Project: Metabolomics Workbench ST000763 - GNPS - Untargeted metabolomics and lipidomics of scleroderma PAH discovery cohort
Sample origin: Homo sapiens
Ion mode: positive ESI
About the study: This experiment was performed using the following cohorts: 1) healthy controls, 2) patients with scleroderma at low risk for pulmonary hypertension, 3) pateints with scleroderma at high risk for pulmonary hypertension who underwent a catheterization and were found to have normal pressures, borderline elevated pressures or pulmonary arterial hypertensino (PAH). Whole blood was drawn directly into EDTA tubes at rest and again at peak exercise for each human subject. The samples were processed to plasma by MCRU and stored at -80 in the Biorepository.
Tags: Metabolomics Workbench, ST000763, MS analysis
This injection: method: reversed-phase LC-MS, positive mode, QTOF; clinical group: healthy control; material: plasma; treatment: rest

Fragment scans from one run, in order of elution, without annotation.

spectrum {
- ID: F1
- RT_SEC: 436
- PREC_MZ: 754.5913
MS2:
MZ=203.179 i=3
MZ=204.183 i=2
MZ=270.227 i=2
MZ=294.317 i=4
MZ=295.321 i=3
MZ=307.302 i=2
MZ=308.302 i=3
MZ=337.274 i=4
MZ=361.275 i=30
MZ=362.277 i=50
MZ=363.281 i=31
MZ=392.294 i=22
MZ=393.297 i=31
MZ=394.299 i=19
MZ=418.309 i=5
MZ=468.345 i=2
MZ=485.282 i=5
MZ=486.287 i=4
MZ=611.547 i=3
MZ=612.540 i=5
MZ=613.553 i=100
MZ=736.555 i=4
}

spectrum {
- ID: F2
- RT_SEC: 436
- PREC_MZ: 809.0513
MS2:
MZ=146.980 i=5
MZ=184.075 i=59
MZ=506.354 i=9
MZ=507.401 i=6
MZ=580.544 i=38
MZ=624.582 i=18
MZ=625.516 i=15
MZ=625.572 i=100
MZ=667.569 i=8
MZ=721.564 i=15
MZ=748.551 i=10
MZ=748.584 i=3
MZ=749.498 i=5
MZ=749.518 i=12
MZ=749.571 i=79
MZ=751.525 i=7
MZ=784.560 i=4
MZ=789.600 i=6
MZ=796.622 i=5
}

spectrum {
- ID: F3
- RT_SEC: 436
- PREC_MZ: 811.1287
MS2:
MZ=125.000 i=2
MZ=184.074 i=100
MZ=605.545 i=2
MZ=627.539 i=4
MZ=751.513 i=5
MZ=788.614 i=5
MZ=793.661 i=4
}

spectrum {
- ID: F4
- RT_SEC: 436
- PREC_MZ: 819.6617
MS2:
MZ=184.074 i=8
MZ=579.534 i=100
MZ=634.585 i=7
MZ=639.607 i=3
MZ=720.555 i=65
MZ=759.505 i=14
MZ=759.542 i=2
MZ=760.539 i=7
MZ=761.582 i=16
MZ=761.642 i=4
MZ=761.665 i=3
}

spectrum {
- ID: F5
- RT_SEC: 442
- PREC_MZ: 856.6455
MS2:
MZ=184.074 i=13
MZ=673.524 i=1
MZ=739.623 i=1
MZ=796.640 i=1
MZ=797.507 i=1
MZ=797.562 i=1
MZ=798.633 i=11
MZ=856.642 i=100
}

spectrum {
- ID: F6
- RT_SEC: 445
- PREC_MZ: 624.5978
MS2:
MZ=59.063 i=14
MZ=59.070 i=6
MZ=327.260 i=22
MZ=381.301 i=8
MZ=491.412 i=28
MZ=507.526 i=7
MZ=525.540 i=13
MZ=566.523 i=12
MZ=589.508 i=12
MZ=607.405 i=7
MZ=607.500 i=5
MZ=624.599 i=100
}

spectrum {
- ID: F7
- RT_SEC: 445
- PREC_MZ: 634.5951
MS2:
MZ=89.061 i=3
MZ=95.085 i=2
MZ=133.084 i=5
MZ=133.102 i=2
MZ=151.104 i=2
MZ=161.133 i=2
MZ=175.147 i=2
MZ=177.172 i=2
MZ=195.123 i=2
MZ=239.147 i=22
MZ=243.208 i=5
MZ=245.229 i=4
MZ=257.254 i=3
MZ=261.222 i=7
MZ=263.238 i=5
MZ=287.235 i=4
MZ=311.258 i=2
MZ=313.276 i=22
MZ=335.257 i=17
MZ=336.229 i=2
MZ=337.273 i=47
MZ=339.289 i=31
MZ=361.272 i=5
MZ=505.392 i=2
MZ=525.459 i=4
MZ=599.503 i=78
MZ=617.509 i=39
MZ=617.562 i=3
MZ=634.592 i=100
}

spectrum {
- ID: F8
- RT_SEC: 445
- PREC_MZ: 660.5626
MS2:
MZ=109.100 i=2
MZ=121.105 i=2
MZ=135.119 i=3
MZ=175.149 i=4
MZ=177.157 i=2
MZ=227.200 i=3
MZ=289.254 i=7
MZ=311.256 i=6
MZ=313.271 i=4
MZ=314.273 i=5
MZ=337.278 i=47
MZ=339.281 i=6
MZ=361.270 i=8
MZ=363.294 i=33
MZ=475.297 i=4
MZ=551.500 i=3
MZ=559.458 i=1
MZ=625.520 i=41
MZ=625.559 i=5
MZ=643.529 i=69
MZ=643.559 i=3
MZ=660.561 i=100
}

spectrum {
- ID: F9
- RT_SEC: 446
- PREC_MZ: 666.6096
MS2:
MZ=55.057 i=1
MZ=100.113 i=31
MZ=236.232 i=2
MZ=236.244 i=2
MZ=237.237 i=3
MZ=245.091 i=1
MZ=254.248 i=3
MZ=264.262 i=3
MZ=265.268 i=3
MZ=301.167 i=1
MZ=369.350 i=14
MZ=531.532 i=5
MZ=548.526 i=2
MZ=548.557 i=2
MZ=549.546 i=26
MZ=549.576 i=4
MZ=567.541 i=16
MZ=567.571 i=1
MZ=666.604 i=100
}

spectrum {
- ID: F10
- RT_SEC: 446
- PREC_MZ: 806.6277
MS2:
MZ=184.073 i=100
MZ=185.076 i=6
MZ=617.622 i=3
MZ=623.479 i=3
MZ=623.498 i=5
MZ=623.618 i=5
MZ=665.585 i=20
MZ=747.478 i=7
MZ=747.554 i=3
MZ=747.604 i=11
MZ=748.597 i=18
MZ=777.094 i=6
MZ=782.554 i=3
MZ=804.007 i=3
}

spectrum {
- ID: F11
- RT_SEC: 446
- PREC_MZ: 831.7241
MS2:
MZ=184.074 i=100
MZ=773.650 i=72
MZ=813.686 i=2
MZ=829.032 i=2
}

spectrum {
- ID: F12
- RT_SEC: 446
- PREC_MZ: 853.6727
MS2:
MZ=184.074 i=2
MZ=263.050 i=1
MZ=363.288 i=2
MZ=392.293 i=2
MZ=670.608 i=10
MZ=750.449 i=1
MZ=754.577 i=7
MZ=790.608 i=1
MZ=793.524 i=5
MZ=794.507 i=1
MZ=794.558 i=1
MZ=794.599 i=12
MZ=795.589 i=2
MZ=795.615 i=4
MZ=797.632 i=1
MZ=808.656 i=1
MZ=823.618 i=1
MZ=836.594 i=1
MZ=850.952 i=1
MZ=853.671 i=100
}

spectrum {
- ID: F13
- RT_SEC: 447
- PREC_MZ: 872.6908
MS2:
MZ=184.074 i=14
MZ=814.631 i=100
}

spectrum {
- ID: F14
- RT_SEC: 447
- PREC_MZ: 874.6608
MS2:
MZ=184.073 i=13
MZ=815.635 i=1
MZ=816.635 i=12
MZ=874.668 i=100
}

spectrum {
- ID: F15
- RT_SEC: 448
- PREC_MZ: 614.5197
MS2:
MZ=83.090 i=1
MZ=100.113 i=27
MZ=103.039 i=1
MZ=133.081 i=1
MZ=223.085 i=2
MZ=267.001 i=2
MZ=268.986 i=1
MZ=281.015 i=4
MZ=281.056 i=1
MZ=283.052 i=1
MZ=295.030 i=1
MZ=295.042 i=1
MZ=356.072 i=1
MZ=357.066 i=1
MZ=359.066 i=2
MZ=369.359 i=1
MZ=429.223 i=1
MZ=549.317 i=1
MZ=551.282 i=2
MZ=563.343 i=5
MZ=563.363 i=2
MZ=579.379 i=11
MZ=596.555 i=1
MZ=597.455 i=1
MZ=612.556 i=2
MZ=614.517 i=100
}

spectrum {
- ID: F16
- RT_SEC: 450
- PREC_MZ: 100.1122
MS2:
MZ=53.042 i=5
MZ=55.058 i=100
MZ=83.088 i=70
MZ=100.114 i=70
}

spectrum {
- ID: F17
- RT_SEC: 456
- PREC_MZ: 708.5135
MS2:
MZ=439.196 i=4
MZ=495.267 i=17
MZ=551.327 i=24
MZ=607.390 i=36
MZ=651.204 i=3
MZ=663.451 i=79
MZ=667.240 i=7
MZ=708.509 i=100
}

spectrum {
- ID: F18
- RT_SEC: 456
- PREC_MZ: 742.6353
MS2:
MZ=55.060 i=2
MZ=83.091 i=4
MZ=100.112 i=34
MZ=184.073 i=12
MZ=337.269 i=11
MZ=337.295 i=2
MZ=406.309 i=6
MZ=601.499 i=1
MZ=601.515 i=3
MZ=601.537 i=3
MZ=627.522 i=5
MZ=689.487 i=7
MZ=689.539 i=2
MZ=699.497 i=1
MZ=707.507 i=4
MZ=742.631 i=100
}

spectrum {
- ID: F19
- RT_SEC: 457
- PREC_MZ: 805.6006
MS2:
MZ=143.156 i=4
MZ=184.073 i=2
MZ=322.350 i=1
MZ=335.326 i=2
MZ=336.329 i=1
MZ=385.273 i=12
MZ=386.275 i=15
MZ=420.325 i=7
MZ=421.327 i=7
MZ=508.285 i=2
MZ=509.279 i=1
MZ=622.476 i=1
MZ=622.493 i=1
MZ=643.627 i=2
MZ=664.574 i=8
MZ=746.490 i=1
MZ=746.605 i=1
MZ=774.641 i=1
MZ=787.570 i=1
MZ=801.677 i=1
MZ=805.592 i=100
}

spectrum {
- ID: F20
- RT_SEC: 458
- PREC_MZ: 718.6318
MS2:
MZ=55.056 i=1
MZ=83.087 i=1
MZ=100.113 i=19
MZ=184.073 i=9
MZ=718.630 i=100
}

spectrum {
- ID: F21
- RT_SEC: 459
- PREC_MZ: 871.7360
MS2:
MZ=184.073 i=20
MZ=813.684 i=100
MZ=871.731 i=15
}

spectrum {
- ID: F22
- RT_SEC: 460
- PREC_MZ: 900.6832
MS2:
MZ=86.102 i=1
MZ=184.073 i=20
MZ=185.070 i=1
MZ=297.004 i=1
MZ=322.123 i=2
MZ=322.131 i=1
MZ=602.363 i=1
MZ=813.683 i=28
MZ=840.562 i=2
MZ=841.563 i=5
MZ=874.666 i=1
MZ=900.679 i=100
}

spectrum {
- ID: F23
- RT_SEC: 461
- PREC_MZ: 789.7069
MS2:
MZ=124.999 i=2
MZ=184.073 i=100
MZ=185.076 i=34
MZ=186.078 i=12
MZ=771.660 i=7
MZ=787.153 i=2
}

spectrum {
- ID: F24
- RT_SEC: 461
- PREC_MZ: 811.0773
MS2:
MZ=125.000 i=3
MZ=184.074 i=23
MZ=365.365 i=3
MZ=626.567 i=7
MZ=626.599 i=10
MZ=627.586 i=75
MZ=750.574 i=7
MZ=750.594 i=3
MZ=751.536 i=4
MZ=751.580 i=100
MZ=787.672 i=4
}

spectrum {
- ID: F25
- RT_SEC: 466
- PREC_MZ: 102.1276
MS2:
MZ=58.069 i=13
MZ=60.048 i=71
MZ=60.084 i=14
MZ=72.084 i=3
MZ=74.099 i=10
MZ=102.130 i=100
}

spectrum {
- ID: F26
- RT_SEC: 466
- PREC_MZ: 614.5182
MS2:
MZ=83.088 i=2
MZ=100.114 i=21
MZ=133.086 i=2
MZ=238.970 i=2
MZ=281.017 i=8
MZ=563.343 i=10
MZ=579.371 i=8
MZ=614.519 i=100
}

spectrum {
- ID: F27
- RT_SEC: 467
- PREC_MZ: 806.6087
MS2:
MZ=184.074 i=5
MZ=348.362 i=1
MZ=361.274 i=13
MZ=361.345 i=1
MZ=387.290 i=8
MZ=415.323 i=2
MZ=420.324 i=3
MZ=446.339 i=10
MZ=484.285 i=2
MZ=510.296 i=1
MZ=520.378 i=1
MZ=665.585 i=10
MZ=748.602 i=1
MZ=788.588 i=1
MZ=806.600 i=100
}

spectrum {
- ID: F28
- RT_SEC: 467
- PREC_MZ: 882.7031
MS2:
MZ=184.073 i=11
MZ=824.653 i=100
MZ=882.703 i=21
}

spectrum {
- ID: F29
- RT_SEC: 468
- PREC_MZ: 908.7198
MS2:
MZ=184.073 i=10
MZ=850.666 i=100
MZ=908.718 i=17
}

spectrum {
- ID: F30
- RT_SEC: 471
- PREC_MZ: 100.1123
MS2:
MZ=53.043 i=4
MZ=55.058 i=100
MZ=83.088 i=76
MZ=100.115 i=73
}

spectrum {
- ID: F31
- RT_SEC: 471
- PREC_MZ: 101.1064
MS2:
MZ=54.049 i=3
MZ=55.058 i=38
MZ=56.061 i=87
MZ=59.062 i=46
MZ=83.085 i=7
MZ=84.091 i=100
}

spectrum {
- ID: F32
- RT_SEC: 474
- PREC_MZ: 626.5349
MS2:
MZ=327.254 i=34
MZ=339.275 i=4
MZ=353.272 i=31
MZ=355.292 i=4
MZ=381.314 i=14
MZ=383.313 i=9
MZ=383.333 i=5
MZ=409.331 i=21
MZ=437.376 i=7
MZ=465.383 i=2
MZ=465.401 i=4
MZ=521.442 i=8
MZ=521.469 i=9
MZ=549.486 i=11
MZ=577.529 i=3
MZ=608.591 i=51
MZ=626.530 i=100
}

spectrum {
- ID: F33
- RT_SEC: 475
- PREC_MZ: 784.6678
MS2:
MZ=184.073 i=38
MZ=219.174 i=8
MZ=236.236 i=11
MZ=264.266 i=9
MZ=574.588 i=2
MZ=586.589 i=12
MZ=588.608 i=3
MZ=601.514 i=4
MZ=604.602 i=38
MZ=622.613 i=5
MZ=643.607 i=12
MZ=725.507 i=6
MZ=749.622 i=7
MZ=766.653 i=100
}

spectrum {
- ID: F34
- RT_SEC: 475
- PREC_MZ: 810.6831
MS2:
MZ=184.073 i=39
MZ=262.250 i=3
MZ=264.268 i=22
MZ=600.601 i=3
MZ=612.607 i=12
MZ=614.620 i=3
MZ=627.534 i=3
MZ=627.589 i=4
MZ=630.615 i=45
MZ=648.623 i=5
MZ=648.650 i=3
MZ=751.522 i=5
MZ=751.579 i=16
MZ=792.670 i=100
}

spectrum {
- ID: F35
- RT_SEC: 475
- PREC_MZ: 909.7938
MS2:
MZ=184.073 i=10
MZ=612.611 i=2
MZ=630.590 i=4
MZ=630.631 i=5
MZ=792.665 i=26
MZ=810.684 i=14
MZ=824.649 i=2
MZ=824.683 i=8
MZ=849.677 i=3
MZ=850.671 i=9
MZ=851.673 i=100
MZ=851.733 i=7
MZ=876.692 i=3
MZ=909.805 i=3
}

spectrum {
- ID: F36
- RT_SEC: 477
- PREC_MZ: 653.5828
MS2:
MZ=59.063 i=27
MZ=337.270 i=6
MZ=338.274 i=8
MZ=353.264 i=1
MZ=354.268 i=7
MZ=355.290 i=7
MZ=355.320 i=3
MZ=356.276 i=2
MZ=356.294 i=7
MZ=356.316 i=2
MZ=356.333 i=4
MZ=379.284 i=2
MZ=380.285 i=1
MZ=436.342 i=2
MZ=463.382 i=3
MZ=464.362 i=4
MZ=492.409 i=2
MZ=520.454 i=1
MZ=554.558 i=2
MZ=576.493 i=3
MZ=576.516 i=2
MZ=618.508 i=1
MZ=618.534 i=2
MZ=618.562 i=7
MZ=635.535 i=2
MZ=653.577 i=100
}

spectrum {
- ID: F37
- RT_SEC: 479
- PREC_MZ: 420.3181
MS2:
MZ=88.112 i=3
MZ=162.946 i=14
MZ=222.024 i=7
MZ=297.012 i=21
MZ=313.005 i=35
MZ=325.038 i=32
MZ=343.050 i=9
MZ=364.177 i=9
MZ=403.232 i=5
MZ=411.314 i=31
MZ=420.316 i=100
}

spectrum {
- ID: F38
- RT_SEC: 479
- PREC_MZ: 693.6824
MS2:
MZ=59.062 i=5
MZ=236.237 i=22
MZ=254.255 i=4
MZ=264.271 i=2
MZ=321.207 i=4
MZ=546.573 i=4
MZ=558.561 i=10
MZ=576.572 i=100
MZ=594.583 i=38
MZ=633.477 i=11
MZ=693.678 i=12
}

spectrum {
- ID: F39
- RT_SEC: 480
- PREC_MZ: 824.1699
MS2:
MZ=640.599 i=69
MZ=641.600 i=6
MZ=764.594 i=100
MZ=765.604 i=16
MZ=824.172 i=6
}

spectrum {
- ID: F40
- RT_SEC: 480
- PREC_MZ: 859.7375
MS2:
MZ=184.073 i=18
MZ=801.683 i=100
}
